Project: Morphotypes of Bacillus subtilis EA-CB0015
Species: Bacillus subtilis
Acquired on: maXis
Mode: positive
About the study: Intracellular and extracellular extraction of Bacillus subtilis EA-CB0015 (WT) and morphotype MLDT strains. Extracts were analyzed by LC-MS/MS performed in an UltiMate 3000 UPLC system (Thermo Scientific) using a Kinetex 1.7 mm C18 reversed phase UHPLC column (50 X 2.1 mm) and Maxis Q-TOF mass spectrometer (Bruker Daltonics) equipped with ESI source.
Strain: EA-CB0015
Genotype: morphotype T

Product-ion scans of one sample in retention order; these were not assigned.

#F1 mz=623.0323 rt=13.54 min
masses <- c(204.9736, 269.9377, 287.9469, 289.9431, 290.9239, 291.9376, 311.9459, 329.9581, 331.9531, 333.9501, 351.9594, 353.9546, 373.9621, 393.9701, 395.9667, 411.9821, 413.9759, 415.9731, 455.9867, 457.9834, 475.9938, 477.9898, 478.9828, 540.0062, 541.0070, 558.0178, 559.0189, 623.0325)
heights <- c(3.7, 5.5, 5.9, 6.1, 5.8, 4.5, 3.5, 4.7, 13.4, 4.8, 8.7, 5.7, 4.5, 26.4, 5.5, 3.8, 17.2, 14.1, 21.5, 6.6, 27.9, 39.5, 4.3, 100.0, 11.5, 36.4, 5.1, 81.1)

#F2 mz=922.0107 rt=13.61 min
masses <- c(181.0829, 243.0513, 279.8190, 301.1544, 729.9316, 790.0233, 922.0095)
heights <- c(2.4, 1.9, 2.4, 2.0, 2.6, 2.4, 100.0)

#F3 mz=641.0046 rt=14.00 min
masses <- c(112.0479, 204.9694, 268.0994, 273.9161, 350.9666, 402.8318, 455.9872, 466.7032, 520.0006, 562.0139, 582.0356, 599.9618, 602.0245, 603.0228, 619.9598, 622.0060, 640.9950)
heights <- c(7.7, 7.0, 6.4, 7.3, 10.5, 7.5, 8.1, 9.5, 7.8, 14.3, 14.8, 6.4, 100.0, 18.4, 7.5, 6.2, 15.6)

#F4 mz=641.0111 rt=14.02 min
masses <- c(248.9980, 431.8165, 447.8337, 518.0088, 538.0406, 540.0005, 562.0151, 582.0327, 602.0232, 603.0316, 619.9534, 637.9908, 638.9384, 641.0060)
heights <- c(5.6, 6.5, 6.8, 7.2, 6.0, 7.3, 7.4, 8.7, 100.0, 9.8, 5.6, 16.3, 7.5, 9.3)
